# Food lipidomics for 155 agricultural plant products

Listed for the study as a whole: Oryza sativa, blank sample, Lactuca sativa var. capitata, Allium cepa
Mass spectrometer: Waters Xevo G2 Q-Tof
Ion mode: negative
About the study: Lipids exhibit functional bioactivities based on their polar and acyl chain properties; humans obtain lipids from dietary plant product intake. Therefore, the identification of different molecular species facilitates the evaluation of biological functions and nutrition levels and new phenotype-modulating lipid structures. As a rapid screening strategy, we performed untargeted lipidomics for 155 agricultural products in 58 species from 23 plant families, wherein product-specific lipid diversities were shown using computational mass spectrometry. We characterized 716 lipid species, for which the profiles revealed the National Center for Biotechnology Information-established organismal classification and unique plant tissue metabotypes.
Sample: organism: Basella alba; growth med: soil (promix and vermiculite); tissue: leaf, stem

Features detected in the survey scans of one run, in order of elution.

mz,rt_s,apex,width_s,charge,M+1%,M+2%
1029.764,375,4.7e3,5,1,71,20
876.653,375,1.3e3,8,-,-,-
928.673,375,1.0e3,4,1,60,-
1092.762,375,9.7e2,5,-,-,-
1101.772,376,3.0e3,5,1,74,-
915.689,376,1.5e3,17,-,-,-
901.661,376,1.3e3,5,-,-,-
1091.746,376,8.5e2,5,-,-,-
902.673,376,1.6e3,11,-,-,-
885.685,377,1.3e4,6,1,59,21
841.658,377,1.1e3,5,-,-,-
877.659,377,1.0e3,6,1,54,21
903.670,378,9.2e2,5,-,-,-
875.659,379,1.7e3,6,-,-,-
1055.780,379,2.9e3,6,1,70,-
915.699,379,7.9e2,4,-,-,-
840.653,380,2.3e3,6,-,-,-
451.454,380,2.2e3,5,-,-,-
452.457,380,1.1e3,3,-,-,-
1058.761,381,1.0e3,3,-,-,-
828.652,382,5.1e3,5,1,53,-
671.466,382,8.9e2,6,-,-,-
870.620,382,1.4e3,7,-,-,-
903.672,383,1.3e3,4,-,-,-
911.700,383,4.7e3,5,1,63,28
726.658,383,9.3e2,3,-,-,-
928.690,384,9.3e2,7,-,-,-
870.630,384,1.5e3,3,-,-,-
901.669,384,1.2e3,4,-,-,-
885.676,385,9.4e2,2,-,-,-
158.975,386,1.1e3,7,-,-,-
870.620,386,1.1e3,6,-,-,-
853.650,386,1.1e3,4,-,-,-
755.656,386,2.9e3,4,1,72,14
1007.775,386,1.4e3,5,-,-,-
738.663,387,6.3e3,5,1,54,17
1005.764,387,4.7e3,5,1,85,-
728.636,387,1.6e3,5,1,56,44
852.642,387,1.3e3,5,-,-,-
861.635,387,8.6e2,3,1,60,-
871.667,388,5.1e3,5,1,79,32
899.677,388,1.1e3,3,-,-,-
873.681,389,1.3e3,4,-,-,-
158.976,389,1.1e3,10,-,-,-
925.692,389,8.9e2,1,1,62,-
729.632,390,8.3e2,1,-,-,-
898.662,391,1.2e3,2,-,-,-
1031.779,392,6.9e3,6,1,70,-
854.666,392,4.6e3,7,-,-,-
885.680,392,1.0e3,6,1,56,-
903.681,393,1.1e3,2,-,-,-
671.461,393,8.3e2,4,-,-,-
1033.789,393,1.6e3,6,1,41,-
913.694,393,2.6e3,3,-,-,-
914.692,393,2.4e3,7,-,-,-
897.684,393,2.3e3,5,1,71,-
1033.778,393,1.3e3,2,-,-,-
1104.784,394,1.2e3,5,-,-,-
855.669,394,2.4e3,7,-,-,-
903.673,394,1.2e3,4,-,-,-
930.691,394,1.2e3,3,1,57,-
1103.786,394,1.7e3,5,-,-,-
669.451,394,1.2e3,23,-,-,-
915.690,394,1.1e3,12,-,-,-
1094.763,394,8.8e2,4,1,60,-
900.692,394,8.1e2,4,-,-,-
176.844,395,1.1e3,22,-,-,-
180.841,395,8.4e2,21,-,-,-
599.507,395,2.7e3,7,1,36,-
913.701,395,2.4e3,5,-,-,-
917.704,395,1.4e3,12,-,-,-
899.694,396,1.9e3,8,1,54,23
741.673,396,8.0e2,2,-,-,-
1057.795,396,4.1e3,5,1,73,33
898.664,396,9.4e2,3,-,-,-
763.602,396,8.1e2,4,-,-,-
587.506,396,1.8e3,4,-,-,-
914.705,397,1.2e3,3,-,-,-
757.668,397,1.7e3,4,-,-,-
740.677,398,2.8e3,4,-,-,-
730.648,398,9.4e2,3,1,63,-
916.703,398,2.1e3,14,-,-,-
981.757,398,1.4e3,2,-,-,-
887.700,399,2.5e3,5,-,-,-
982.759,399,1.2e3,5,1,40,-
982.770,399,1.3e3,2,1,38,-
888.702,400,1.3e3,6,1,47,-
1443.937,400,9.4e2,7,-,-,-
981.766,400,1.4e3,5,-,-,-
158.975,401,1.1e3,5,-,-,-
1444.940,402,8.5e2,8,-,-,-
671.456,402,8.9e2,3,-,-,-
939.716,403,2.8e3,5,-,-,-
956.719,403,8.6e2,2,-,-,-
956.701,403,1.0e3,3,-,-,-
940.717,403,1.8e3,5,1,31,-
1130.806,403,1.6e3,4,-,-,-
930.698,403,7.9e2,6,-,-,-
1007.777,404,5.0e3,5,1,57,30
931.687,404,8.8e2,2,-,-,-
1129.801,404,2.0e3,5,-,-,-
914.710,404,1.3e3,5,-,-,-
929.691,405,9.9e2,5,-,-,-
1070.777,405,8.6e2,4,-,-,-
913.715,407,1.6e3,8,-,-,-
918.705,407,8.2e2,4,-,-,-
943.721,408,9.2e2,10,-,-,-
1033.794,408,5.4e3,5,1,69,-
158.977,410,8.1e2,3,-,-,-
856.682,411,2.1e3,5,-,-,-
1446.955,411,8.0e2,3,-,-,-
857.688,412,9.4e2,6,-,-,-
1445.952,412,1.4e3,13,-,-,-
479.485,412,1.4e3,3,-,-,-
693.445,413,8.3e2,3,-,-,-
1059.812,413,2.9e3,5,1,65,47
943.733,413,8.2e2,3,1,38,-
180.841,413,7.9e2,15,-,-,-
1446.954,414,1.1e3,9,-,-,-
479.491,414,8.8e2,3,-,-,-
197.809,414,8.3e2,16,-,-,-
862.620,415,3.3e3,4,-,-,-
1062.806,415,8.8e2,3,1,24,-
863.626,416,2.2e3,4,1,54,-
158.976,418,1.3e3,17,1,16,-
669.460,419,1.1e3,3,-,-,-
862.616,420,9.5e2,1,-,-,-
941.735,420,2.3e3,5,1,93,-
1131.812,420,1.2e3,3,-,-,-
931.707,420,9.6e2,4,1,70,-
883.702,421,1.5e3,5,-,-,-
1132.815,421,8.0e2,3,1,48,-
882.698,422,2.9e3,6,-,-,-
1131.824,422,1.1e3,4,1,72,-
793.612,425,8.5e2,3,-,-,-
176.844,425,1.0e3,5,-,-,-
1037.788,426,1.3e3,4,-,-,-
1448.973,426,1.3e3,11,-,-,-
158.974,426,1.1e3,4,-,-,-
1035.810,427,8.0e2,4,1,84,-
195.812,427,9.9e2,5,-,-,-
671.466,427,9.6e2,38,-,-,-
670.458,428,8.2e2,9,-,-,-
967.743,430,1.7e3,4,1,74,46
1447.969,430,1.5e3,15,-,-,-
158.973,430,1.0e3,2,-,-,-
967.760,431,1.5e3,3,-,-,-
109.041,431,1.0e3,26,-,-,-
1061.827,431,8.6e2,4,1,107,-
1063.802,431,1.1e3,2,1,72,-
1063.818,431,8.5e2,7,1,98,21
944.734,432,1.4e3,13,-,-,-
180.843,436,7.9e2,4,-,-,-
100.933,437,1.7e3,27,-,-,-
158.976,438,1.2e3,13,-,-,-
884.710,439,1.1e3,6,-,-,-
1449.986,440,9.2e2,7,-,-,-
1450.986,441,9.2e2,10,-,-,-
693.451,442,9.8e2,4,-,-,-
109.040,443,9.4e2,10,-,-,-
1039.804,444,1.0e3,3,-,-,-
507.519,444,1.4e3,4,-,-,-
197.808,444,9.2e2,14,-,-,-
970.749,445,1.1e3,6,-,-,-
970.759,447,1.7e3,7,1,52,-
969.762,447,1.5e3,5,-,-,-
1065.817,447,1.1e3,5,-,-,-
180.842,448,9.2e2,8,-,-,-
1449.979,449,1.1e3,7,-,-,-
943.758,452,8.4e2,5,-,-,-
669.452,454,1.3e3,36,-,-,-
938.540,455,8.6e2,2,-,-,-
197.806,456,9.5e2,2,-,-,-
180.840,456,9.9e2,5,-,-,-
158.976,457,1.2e3,15,-,-,-
197.809,457,9.0e2,9,-,-,-
176.844,459,1.3e3,14,-,-,-
671.467,460,1.0e3,12,1,42,-
178.843,461,1.7e3,21,-,-,-
969.782,462,1.3e3,5,-,-,-
970.773,463,1.4e3,3,-,-,-
197.808,464,1.0e3,11,-,-,-
180.841,464,8.7e2,6,-,-,-
671.463,467,8.1e2,2,-,-,-
109.041,467,8.6e2,10,-,-,-
972.758,468,8.0e2,2,-,-,-
983.797,469,9.8e2,2,-,-,-
535.546,471,9.9e2,4,-,-,-
195.812,471,8.6e2,14,-,-,-
972.760,471,8.3e2,3,1,78,39
535.552,471,9.5e2,4,-,-,-
969.776,471,1.1e3,5,-,-,-
299.200,471,9.3e2,4,-,-,-
748.618,473,6.8e3,8,1,65,18
970.775,474,8.0e2,7,-,-,-
197.808,477,8.8e2,11,-,-,-
983.791,478,1.5e3,5,1,68,36
971.790,479,2.6e3,4,1,66,42
984.789,480,9.3e2,3,-,-,-
693.442,485,9.5e2,2,-,-,-
1237.982,486,8.4e2,5,1,89,30
178.842,486,2.1e3,22,-,-,-
693.453,487,9.7e2,7,-,-,-
997.810,487,1.4e3,6,-,-,-
669.460,487,1.3e3,3,-,-,-
998.812,488,9.0e2,9,-,-,-
670.452,492,7.9e2,3,-,-,-
158.975,492,1.3e3,18,1,12,-
109.040,495,9.5e2,10,-,-,-
937.533,498,8.1e2,3,-,-,-
197.809,499,8.5e2,12,-,-,-
180.840,501,1.1e3,8,-,-,-
671.467,502,9.1e2,15,-,-,-
937.542,504,8.2e2,1,1,76,-
1012.828,506,7.9e2,5,-,-,-
999.823,508,1.0e3,5,-,-,-
1011.821,508,8.7e2,4,-,-,-
669.450,509,1.4e3,5,-,-,-
178.842,511,1.6e3,19,-,-,-
158.974,511,9.2e2,1,-,-,-
158.975,514,9.3e2,3,-,-,-
695.465,514,8.4e2,8,-,-,-
197.811,515,9.4e2,3,-,-,-
1025.832,516,1.1e3,3,1,53,20
176.846,516,8.8e2,2,-,-,-
158.977,517,1.2e3,6,-,-,-
195.811,521,1.1e3,8,-,-,-
158.976,522,1.0e3,7,-,-,-
671.466,522,9.3e2,6,-,-,-
180.839,526,8.5e2,2,-,-,-
669.453,526,1.2e3,16,-,-,-
178.843,527,1.5e3,6,-,-,-
671.466,528,9.8e2,12,1,41,-
109.040,529,1.1e3,4,-,-,-
158.976,531,1.2e3,8,-,-,-
669.452,535,1.6e3,10,-,-,-
109.040,536,9.5e2,6,-,-,-
197.808,540,7.9e2,12,-,-,-
158.976,545,1.1e3,14,-,-,-
158.976,550,1.3e3,18,-,-,-
176.844,553,1.3e3,54,-,-,-
671.469,555,1.1e3,21,1,36,-
180.841,556,1.2e3,18,-,-,-
299.203,557,1.0e3,6,-,-,-
197.809,557,8.6e2,9,-,-,-
109.041,560,1.2e3,4,-,-,-
671.468,569,1.0e3,14,1,38,-
670.457,570,8.3e2,6,-,-,-
180.840,572,9.2e2,13,-,-,-
671.466,580,1.1e3,8,1,32,-
180.842,583,9.7e2,3,-,-,-
178.844,585,1.5e3,2,-,-,-
1002.842,585,1.2e3,10,-,-,-
158.976,586,1.2e3,21,-,-,-
1003.844,586,1.1e3,8,-,-,-
158.978,586,9.7e2,2,-,-,-
197.809,588,7.9e2,8,-,-,-
180.839,588,1.3e3,2,-,-,-
197.811,592,8.4e2,2,-,-,-
669.451,593,1.2e3,7,-,-,-
180.840,596,9.4e2,8,-,-,-
671.469,596,1.1e3,11,-,-,-
180.840,601,9.3e2,6,-,-,-
195.812,604,8.5e2,2,-,-,-
671.459,606,8.2e2,5,-,-,-
158.976,618,1.0e3,6,-,-,-
671.465,618,8.6e2,19,-,-,-
158.976,622,1.3e3,12,-,-,-
669.452,623,1.0e3,12,-,-,-
180.839,623,1.1e3,16,-,-,-
669.444,627,1.1e3,6,-,-,-
669.449,629,1.1e3,9,-,-,-
176.844,635,1.5e3,20,-,-,-
671.468,636,1.1e3,18,-,-,-
180.840,637,9.9e2,10,-,-,-
180.841,647,1.0e3,13,-,-,-
158.976,648,1.1e3,36,-,-,-
669.450,653,1.5e3,21,1,28,-
671.468,659,8.6e2,9,-,-,-
671.459,663,8.6e2,4,-,-,-
176.841,665,1.1e3,3,-,-,-
671.467,665,8.6e2,8,-,-,-
158.974,676,9.2e2,1,-,-,-
669.448,677,7.9e2,5,-,-,-
180.841,678,9.5e2,16,-,-,-
671.472,678,8.5e2,4,-,-,-
176.844,680,1.4e3,10,-,-,-
671.466,686,9.9e2,5,-,-,-
158.976,687,1.2e3,18,-,-,-
669.450,687,1.4e3,5,-,-,-
669.456,693,1.3e3,6,1,33,-
669.448,696,1.0e3,3,-,-,-
693.456,700,8.0e2,3,-,-,-
669.452,702,1.2e3,22,1,38,-
671.462,713,9.6e2,7,1,43,-
109.041,715,1.1e3,8,-,-,-
671.464,717,1.2e3,3,-,-,-
158.976,719,9.7e2,8,-,-,-
671.474,722,1.0e3,2,-,-,-
669.452,724,1.1e3,9,-,-,-
180.841,729,8.1e2,6,-,-,-
669.447,733,9.4e2,6,-,-,-
180.838,734,8.8e2,4,-,-,-
695.462,734,9.5e2,2,-,-,-
669.457,735,8.6e2,5,-,-,-
158.977,736,8.5e2,8,-,-,-
180.843,736,9.9e2,3,-,-,-
158.975,737,8.8e2,2,-,-,-
671.466,739,8.2e2,8,-,-,-
669.447,739,8.8e2,2,-,-,-
671.464,741,1.1e3,17,-,-,-
180.841,746,1.0e3,3,-,-,-
669.453,752,1.2e3,11,1,56,-
109.038,753,9.4e2,2,-,-,-
158.975,755,8.9e2,2,-,-,-
669.446,761,1.3e3,4,-,-,-
693.445,761,1.2e3,4,-,-,-
109.040,762,1.1e3,11,-,-,-
669.452,762,1.5e3,7,-,-,-
671.465,770,1.0e3,15,-,-,-
669.456,771,1.0e3,4,-,-,-
178.842,775,2.1e3,54,-,-,-
669.449,775,8.0e2,3,1,62,-
176.844,781,1.5e3,34,-,-,-
180.839,783,1.1e3,5,-,-,-
176.844,796,9.8e2,10,-,-,-
132.868,807,8.0e2,2,-,-,-
176.842,815,8.6e2,2,-,-,-
176.844,817,7.9e2,6,-,-,-
109.040,830,8.1e2,4,-,-,-
219.849,830,8.9e2,5,-,-,-
176.843,836,9.2e2,16,-,-,-
176.844,843,1.0e3,21,-,-,-
178.842,845,1.4e3,20,-,-,-
176.841,845,7.9e2,2,-,-,-
219.846,849,8.5e2,5,-,-,-
219.843,850,8.9e2,2,-,-,-
180.842,853,8.1e2,8,-,-,-
219.846,864,1.0e3,6,-,-,-
